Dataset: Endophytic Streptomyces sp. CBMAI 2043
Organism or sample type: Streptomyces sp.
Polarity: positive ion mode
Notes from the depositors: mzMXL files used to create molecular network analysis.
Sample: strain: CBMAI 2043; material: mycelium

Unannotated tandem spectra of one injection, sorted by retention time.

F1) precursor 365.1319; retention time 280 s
[365.135,100]
[84.959,21]
[244.099,18]
[223.092,14]
[292.151,13]
[184.089,10]
[243.100,10]
[264.894,9]
[163.076,9]
[187.017,9]
[266.003,9]
[258.942,8]
[127.015,8]
[302.893,6]
[183.079,6]
[164.983,6]
[362.984,6]
[184.042,6]
[306.912,6]
[268.705,6]
[264.156,5]
[230.158,5]
[236.850,5]
[266.883,5]
[263.153,4]
[124.075,4]
[162.952,3]
[267.879,3]

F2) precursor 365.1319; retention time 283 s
[365.135,100]
[99.046,13]
[321.212,12]
[238.888,11]
[205.863,11]
[243.100,10]
[171.119,10]
[57.070,8]
[175.977,7]
[240.884,7]
[306.919,6]
[311.148,6]
[84.082,5]
[164.111,5]
[304.923,5]
[239.026,5]
[266.884,4]
[282.900,4]
[235.990,4]
[127.014,4]
[236.131,4]
[229.938,4]
[260.909,3]
[284.893,3]
[155.046,3]
[268.887,3]
[288.873,3]
[267.884,3]

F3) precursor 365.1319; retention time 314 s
[365.136,100]
[226.876,12]
[262.139,10]
[193.006,7]
[184.090,7]
[264.883,6]
[264.112,5]
[155.046,5]
[308.089,5]
[283.879,5]
[241.883,4]
[113.106,4]
[351.997,4]
[110.071,4]
[306.910,4]
[267.106,4]
[117.093,3]
[167.126,3]
[230.122,3]
[60.043,3]
[321.204,3]
[110.095,3]
[317.990,3]
[225.878,3]
[286.903,2]
[324.198,2]
[348.188,2]
[278.966,2]

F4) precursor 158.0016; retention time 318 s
[84.960,100]
[121.052,62]
[102.014,55]
[58.064,49]
[56.940,49]
[56.964,41]
[120.024,37]
[103.018,34]
[59.048,19]
[72.985,17]
[88.979,16]
[100.931,15]
[116.054,14]
[97.969,14]
[94.041,13]
[91.055,13]
[121.066,13]
[121.109,12]
[116.980,11]
[56.057,10]
[101.061,8]
[58.961,7]
[113.961,7]
[60.987,5]

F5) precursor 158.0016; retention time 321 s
[121.051,100]
[84.960,64]
[102.013,58]
[96.080,29]
[145.088,26]
[72.987,22]
[56.964,21]
[120.024,21]
[63.001,20]
[133.065,16]
[96.959,16]
[121.021,15]
[56.943,14]
[130.064,11]
[131.975,10]
[103.007,7]
[54.946,4]
[101.059,3]

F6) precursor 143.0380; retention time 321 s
[60.986,100]
[102.014,36]
[56.964,19]
[88.992,12]
[84.959,10]
[78.996,10]
[120.024,8]
[70.012,4]
[104.010,3]

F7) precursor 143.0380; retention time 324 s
[60.986,100]
[102.013,36]
[84.960,21]
[88.992,14]
[56.964,12]
[104.008,7]
[78.997,7]
[88.023,6]
[61.007,6]
[120.023,5]
[70.012,5]

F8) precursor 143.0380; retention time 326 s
[60.986,100]
[102.013,39]
[56.964,19]
[84.959,13]
[88.992,12]
[78.997,9]
[79.018,8]
[61.008,6]
[70.012,6]
[88.023,5]
[120.023,5]

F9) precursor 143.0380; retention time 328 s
[60.986,100]
[102.013,48]
[56.965,22]
[78.997,16]
[84.960,10]
[70.013,9]
[88.992,8]
[120.023,6]
[79.018,4]
[88.023,3]

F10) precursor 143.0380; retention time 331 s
[60.986,100]
[102.013,28]
[56.964,15]
[84.960,10]
[88.992,8]
[78.997,8]
[70.012,6]
[60.957,5]
[120.023,5]
[62.930,4]

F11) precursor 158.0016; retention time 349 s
[121.050,100]
[102.013,78]
[84.961,48]
[78.996,30]
[97.966,25]
[60.986,22]
[121.018,20]
[72.987,19]
[56.966,18]
[94.038,17]
[114.052,12]
[144.053,11]
[119.944,10]
[129.072,10]
[56.945,6]
[119.037,6]

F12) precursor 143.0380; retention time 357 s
[60.987,100]
[102.013,31]
[84.959,18]
[56.964,16]
[88.992,14]
[61.007,12]
[78.996,10]
[120.025,4]
[79.017,4]
[60.957,3]

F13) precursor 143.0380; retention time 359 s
[60.986,100]
[102.013,37]
[78.998,20]
[56.965,19]
[84.959,12]
[88.992,11]
[70.013,8]
[62.929,5]
[103.056,5]
[60.957,5]
[120.024,4]
[77.017,4]
[61.009,4]
[122.016,4]

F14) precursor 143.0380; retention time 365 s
[60.986,100]
[102.013,15]
[84.959,13]
[56.964,12]
[88.992,9]
[88.023,7]
[120.023,5]
[61.007,4]
[103.957,4]
[79.018,4]
[78.997,4]
[58.064,3]
[81.071,3]

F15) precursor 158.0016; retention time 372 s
[102.013,100]
[84.960,50]
[121.052,47]
[72.081,34]
[120.023,33]
[145.091,30]
[97.968,22]
[116.056,19]
[116.983,16]
[60.071,16]
[72.987,15]
[100.934,14]
[58.030,11]
[103.011,11]
[57.968,9]
[104.069,7]
[56.942,6]
[60.987,5]
[141.069,3]

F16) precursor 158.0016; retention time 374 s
[102.014,100]
[121.050,73]
[138.032,32]
[56.942,30]
[72.986,22]
[72.081,21]
[116.976,19]
[98.985,18]
[54.946,17]
[60.987,17]
[120.079,11]
[145.013,11]
[97.969,9]
[106.064,9]
[63.001,9]
[116.062,9]
[74.954,5]
[114.967,4]

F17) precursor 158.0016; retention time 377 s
[121.052,100]
[102.012,91]
[84.959,29]
[103.009,22]
[72.988,14]
[56.942,13]
[128.943,11]
[94.064,10]
[60.987,10]
[97.969,9]
[120.024,9]
[116.975,9]
[63.020,9]
[138.034,9]
[118.081,8]
[74.951,7]
[143.072,6]
[94.041,6]
[78.996,4]
[121.022,4]
[91.058,3]

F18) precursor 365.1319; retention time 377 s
[365.135,100]
[184.089,19]
[98.985,11]
[58.064,10]
[285.926,9]
[127.015,6]
[239.036,6]
[185.098,6]
[224.131,5]
[229.991,5]
[262.145,5]
[140.066,5]
[228.009,5]
[243.095,5]
[310.084,4]
[197.894,4]
[237.058,4]
[185.113,4]
[271.124,4]
[313.182,4]
[182.955,4]
[325.162,3]
[286.903,3]
[221.109,3]
[290.946,3]
[74.098,3]
[167.109,2]
[211.039,2]

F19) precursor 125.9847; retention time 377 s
[80.986,100]
[84.958,99]
[111.968,75]
[70.064,61]
[100.075,48]
[56.049,41]
[57.068,37]
[108.082,37]
[58.064,14]
[77.004,12]
[86.007,6]

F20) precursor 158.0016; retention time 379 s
[102.013,100]
[116.983,91]
[72.987,86]
[121.052,61]
[118.978,49]
[72.079,48]
[84.960,46]
[63.001,38]
[56.941,30]
[120.024,29]
[60.960,28]
[97.969,24]
[115.051,19]
[78.998,17]
[98.985,15]
[91.059,8]
[103.021,3]
[57.074,3]

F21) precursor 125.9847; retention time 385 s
[84.959,100]
[68.992,92]
[98.984,74]
[86.017,37]
[58.064,33]
[112.969,31]
[65.036,19]
[86.059,17]
[81.067,15]
[67.935,14]
[111.968,5]

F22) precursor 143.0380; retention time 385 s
[60.986,100]
[102.013,29]
[56.964,11]
[88.992,11]
[84.959,11]
[78.997,9]
[79.017,6]
[97.008,5]
[81.014,3]
[70.013,3]

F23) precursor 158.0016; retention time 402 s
[102.013,100]
[121.053,55]
[72.986,48]
[72.081,38]
[84.961,29]
[59.007,26]
[60.955,25]
[120.023,23]
[56.942,18]
[106.992,14]
[113.963,12]
[83.049,8]
[118.074,7]
[119.034,7]
[144.079,7]
[56.963,7]
[55.056,6]

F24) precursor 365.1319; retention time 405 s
[365.135,100]
[243.102,16]
[348.195,10]
[74.096,9]
[163.076,9]
[100.026,9]
[254.999,8]
[58.064,8]
[326.116,7]
[105.031,7]
[183.077,7]
[76.073,6]
[266.878,6]
[112.049,5]
[214.042,5]
[88.110,5]
[136.110,5]
[208.845,4]
[306.998,3]
[184.093,3]
[98.985,2]
[321.206,2]
[127.017,1]
[113.098,1]
[307.181,1]

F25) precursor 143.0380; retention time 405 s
[60.986,100]
[102.014,25]
[88.992,18]
[84.959,14]
[78.996,11]
[56.964,10]
[79.017,7]
[88.023,7]
[70.012,5]
[120.023,4]
[61.007,4]
[119.086,4]

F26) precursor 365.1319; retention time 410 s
[365.134,100]
[243.100,12]
[185.079,10]
[71.087,8]
[60.044,8]
[244.861,7]
[327.077,7]
[116.069,6]
[280.933,6]
[163.078,6]
[208.123,6]
[155.046,6]
[222.153,5]
[152.103,5]
[84.959,5]
[184.093,5]
[226.918,4]
[203.052,4]
[278.903,4]
[338.822,4]
[105.034,3]
[133.053,3]
[197.907,3]
[260.914,2]
[289.050,2]
[133.077,2]
[233.905,2]
[230.026,2]

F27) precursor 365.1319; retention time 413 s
[365.137,100]
[284.895,26]
[59.060,22]
[327.079,20]
[127.018,18]
[192.148,17]
[105.068,15]
[243.040,13]
[308.909,13]
[142.122,11]
[229.157,11]
[74.095,11]
[163.076,10]
[340.212,10]
[155.047,9]
[323.208,9]
[185.112,8]
[165.104,8]
[231.109,7]
[328.080,7]
[98.103,7]
[279.163,6]
[349.066,6]
[68.051,5]
[266.885,5]
[84.959,5]
[210.120,4]
[261.876,4]

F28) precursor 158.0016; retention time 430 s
[121.051,100]
[84.960,97]
[102.013,52]
[60.987,38]
[82.016,34]
[72.985,33]
[126.964,21]
[116.972,20]
[63.003,16]
[100.993,12]
[132.082,12]
[94.084,6]
[97.969,6]
[144.059,6]

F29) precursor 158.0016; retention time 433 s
[121.052,100]
[102.012,31]
[56.944,28]
[144.084,25]
[72.987,23]
[106.992,21]
[84.962,18]
[120.024,10]
[56.965,10]
[91.052,9]
[57.047,7]
[54.950,6]
[122.051,5]
[133.109,5]
[105.067,5]
[56.054,4]
[102.092,3]

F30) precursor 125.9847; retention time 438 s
[108.078,100]
[70.990,58]
[88.078,43]
[74.997,40]
[111.056,38]
[84.959,35]
[96.080,31]
[58.064,29]
[68.022,29]
[98.982,24]
[112.100,16]
[111.965,13]

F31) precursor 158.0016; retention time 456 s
[84.959,100]
[121.050,82]
[102.012,41]
[144.054,39]
[56.942,25]
[116.064,22]
[88.075,20]
[72.987,13]
[105.070,10]
[94.038,6]
[144.095,5]

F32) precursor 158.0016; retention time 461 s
[121.051,100]
[102.014,98]
[120.027,71]
[130.064,51]
[133.053,41]
[72.081,34]
[138.035,24]
[84.959,21]
[67.028,20]
[142.064,18]
[143.098,18]
[93.058,14]
[85.981,13]
[111.070,13]
[120.056,10]
[73.082,8]
[102.041,5]
[93.128,4]

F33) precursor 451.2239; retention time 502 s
[451.229,100]
[401.191,94]
[113.095,35]
[191.119,34]
[239.140,17]
[433.222,16]
[434.225,13]
[402.194,12]
[221.129,11]
[289.175,11]
[259.164,10]
[339.141,8]
[435.226,8]
[114.100,6]
[115.088,6]
[419.203,6]
[192.121,6]
[111.045,6]
[362.142,5]
[421.215,4]
[322.674,4]
[271.164,4]
[381.214,4]
[151.086,4]
[118.085,4]
[159.075,3]
[140.069,3]
[220.116,3]

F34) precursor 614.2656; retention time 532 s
[614.272,100]
[496.161,6]
[414.155,5]
[597.251,2]
[596.263,2]
[315.063,2]
[498.174,1]
[362.115,1]
[468.166,1]
[314.054,1]
[199.056,1]
[497.164,1]
[513.191,1]
[251.043,1]
[397.127,1]
[227.049,1]
[254.061,1]
[167.972,1]
[354.071,1]
[337.135,1]
[169.015,1]
[454.148,1]
[497.224,1]
[514.036,1]
[431.183,1]
[140.067,1]
[182.026,1]
[355.147,1]

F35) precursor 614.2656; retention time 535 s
[614.270,100]
[496.161,12]
[414.155,6]
[596.262,5]
[169.131,4]
[256.030,4]
[464.160,4]
[281.060,3]
[242.035,3]
[286.138,3]
[498.164,3]
[280.089,3]
[454.150,3]
[338.131,3]
[415.163,3]
[497.168,2]
[298.058,2]
[292.078,2]
[84.079,2]
[267.018,2]
[591.655,2]
[355.079,2]
[157.018,2]
[367.157,2]
[155.003,2]
[209.039,2]
[295.073,2]
[291.069,2]

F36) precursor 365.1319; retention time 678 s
[365.134,100]
[347.202,25]
[163.121,25]
[58.064,25]
[81.070,25]
[325.188,23]
[347.164,21]
[217.112,20]
[248.134,20]
[334.219,20]
[290.197,16]
[85.103,16]
[325.274,15]
[62.982,15]
[98.061,15]
[152.108,15]
[150.089,14]
[126.054,14]
[128.104,13]
[333.221,12]
[200.126,12]
[139.097,12]
[303.206,12]
[121.063,12]
[335.231,12]
[57.070,11]
[74.096,11]
[194.121,11]

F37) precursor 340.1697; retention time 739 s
[207.100,100]
[340.174,62]
[282.131,40]
[149.058,20]
[105.035,18]
[156.063,14]
[196.093,10]
[152.107,10]
[283.180,8]
[163.076,8]
[167.068,8]
[208.105,7]
[73.064,7]
[150.127,7]
[299.193,6]
[283.127,6]
[284.180,5]
[102.055,5]
[135.090,4]
[190.160,4]
[124.075,4]
[186.923,4]
[87.042,4]
[240.175,4]
[246.197,3]
[301.114,3]
[272.153,3]
[278.193,3]

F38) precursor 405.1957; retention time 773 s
[405.201,100]
[346.163,83]
[300.157,26]
[347.166,21]
[359.195,19]
[365.137,12]
[377.202,8]
[366.144,6]
[318.170,6]
[222.153,5]
[218.157,5]
[377.172,5]
[313.195,4]
[136.073,4]
[260.123,4]
[251.062,4]
[343.041,3]
[233.987,3]
[302.174,3]
[222.112,3]
[208.092,3]
[331.205,3]
[391.219,3]
[212.130,3]
[153.110,3]
[360.201,3]
[272.162,3]
[318.128,3]

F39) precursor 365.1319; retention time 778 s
[365.136,100]
[166.122,17]
[58.065,17]
[235.142,17]
[241.921,14]
[78.033,13]
[156.137,12]
[86.062,12]
[86.097,11]
[210.150,11]
[260.156,11]
[138.088,11]
[327.172,10]
[192.105,10]
[257.270,10]
[150.094,10]
[310.154,9]
[212.129,9]
[101.059,9]
[267.132,9]
[239.130,9]
[238.145,8]
[338.176,8]
[138.127,8]
[190.161,8]
[196.137,8]
[289.191,7]
[248.121,7]

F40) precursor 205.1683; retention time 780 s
[84.960,100]
[205.170,65]
[190.147,19]
[58.065,15]
[148.113,14]
[188.144,6]
[149.116,5]
[131.086,4]
[107.085,4]
[138.092,4]
[191.148,4]
[96.080,3]
[175.123,3]

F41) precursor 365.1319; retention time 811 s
[192.102,100]
[365.136,36]
[193.107,14]
[232.135,12]
[351.208,8]
[294.205,8]
[266.883,7]
[150.089,7]
[270.168,7]
[281.200,7]
[332.180,6]
[126.081,6]
[313.188,6]
[196.126,6]
[272.200,6]
[349.192,5]
[174.093,5]
[339.166,5]
[203.095,5]
[117.998,4]
[245.098,4]
[224.131,4]
[270.089,4]
[225.167,4]
[206.114,3]
[338.188,3]
[217.140,3]
[205.107,3]

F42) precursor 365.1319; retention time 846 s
[365.136,100]
[285.817,29]
[73.064,26]
[198.112,24]
[239.026,22]
[252.107,22]
[164.107,18]
[290.173,18]
[310.204,17]
[348.182,17]
[196.093,16]
[188.032,16]
[291.172,15]
[352.179,14]
[307.162,14]
[245.109,13]
[185.993,12]
[98.098,12]
[260.128,12]
[347.230,12]
[252.074,12]
[220.134,11]
[176.107,11]
[152.069,11]
[332.198,11]
[276.156,11]
[332.239,11]
[254.153,11]

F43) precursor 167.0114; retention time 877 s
[84.959,100]
[98.983,62]
[128.026,55]
[107.073,45]
[98.061,26]
[99.062,25]
[86.019,20]
[95.049,19]
[132.071,19]
[60.987,16]
[122.068,15]
[130.024,15]
[124.079,14]
[130.161,12]
[70.064,11]
[129.029,11]
[156.098,11]
[109.965,10]
[121.090,10]
[87.968,10]
[69.072,9]
[126.093,9]
[153.084,9]
[84.939,6]
[54.035,6]
[83.084,5]
[150.093,5]
[152.074,5]

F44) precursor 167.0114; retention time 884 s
[128.026,100]
[84.960,73]
[98.985,41]
[128.104,41]
[68.935,36]
[93.058,29]
[84.082,27]
[88.982,27]
[112.038,25]
[92.047,24]
[65.036,22]
[107.074,22]
[60.987,21]
[98.099,20]
[122.097,20]
[85.927,19]
[82.064,19]
[69.983,19]
[85.946,19]
[152.072,17]
[116.990,16]
[130.024,13]
[104.020,13]
[144.082,12]
[108.056,12]
[55.932,11]
[86.017,8]
[153.077,8]

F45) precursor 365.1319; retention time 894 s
[365.135,100]
[148.118,15]
[157.098,15]
[163.074,15]
[239.055,14]
[86.059,14]
[290.173,14]
[58.065,14]
[204.138,13]
[210.151,13]
[74.066,13]
[217.108,12]
[349.214,12]
[142.122,12]
[261.137,12]
[309.204,11]
[339.242,11]
[126.055,10]
[216.135,9]
[326.197,9]
[221.111,9]
[325.187,9]
[177.111,8]
[108.053,8]
[251.145,8]
[190.121,8]
[180.162,8]
[337.189,8]

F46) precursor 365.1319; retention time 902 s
[365.135,100]
[96.079,15]
[256.171,13]
[287.178,13]
[86.097,10]
[350.210,9]
[297.156,9]
[164.106,8]
[146.072,8]
[132.985,8]
[309.198,8]
[216.140,7]
[340.242,7]
[154.122,7]
[98.098,6]
[112.077,6]
[203.001,6]
[284.898,6]
[278.210,6]
[325.231,5]
[325.187,5]
[74.098,5]
[326.072,5]
[295.181,4]
[352.186,4]
[301.097,4]
[270.190,4]
[285.096,4]

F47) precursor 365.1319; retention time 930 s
[365.135,100]
[224.126,25]
[268.181,24]
[354.188,22]
[254.153,22]
[347.233,22]
[349.228,22]
[243.098,17]
[308.175,15]
[172.110,15]
[350.203,14]
[306.180,13]
[89.060,13]
[216.140,12]
[327.866,12]
[305.752,12]
[152.106,11]
[350.158,11]
[296.222,11]
[339.204,10]
[285.043,10]
[348.195,10]
[335.226,10]
[352.173,9]
[331.180,8]
[281.159,7]
[320.120,7]
[208.096,7]

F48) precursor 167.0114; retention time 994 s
[128.026,100]
[92.050,31]
[84.960,16]
[130.025,14]
[65.037,9]
[98.984,9]
[97.007,6]
[129.029,6]
[94.068,5]
[93.058,5]
[84.938,5]
[152.108,5]
[66.047,4]
[86.097,3]

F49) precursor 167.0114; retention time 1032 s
[128.026,100]
[92.049,47]
[84.959,30]
[130.022,20]
[93.054,15]
[129.029,13]
[98.060,11]
[123.080,8]
[136.019,7]
[82.062,5]
[69.053,5]
[109.029,5]
[57.044,5]
[141.069,5]
[95.049,4]
[107.085,4]
[140.104,4]
[98.985,4]
[128.108,3]
[108.082,3]

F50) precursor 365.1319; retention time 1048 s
[365.136,100]
[164.107,53]
[351.221,18]
[180.101,17]
[260.164,15]
[188.144,15]
[165.109,14]
[294.138,13]
[243.095,13]
[73.064,12]
[129.068,11]
[237.143,10]
[184.090,10]
[209.050,10]
[230.146,9]
[70.064,9]
[327.204,9]
[217.130,9]
[339.244,9]
[275.141,8]
[297.199,8]
[108.078,8]
[142.122,8]
[189.108,7]
[180.138,7]
[321.167,7]
[331.916,7]
[317.147,7]

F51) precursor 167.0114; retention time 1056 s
[128.026,100]
[92.050,33]
[84.959,26]
[130.021,17]
[65.038,15]
[93.057,8]
[129.030,7]
[98.983,5]
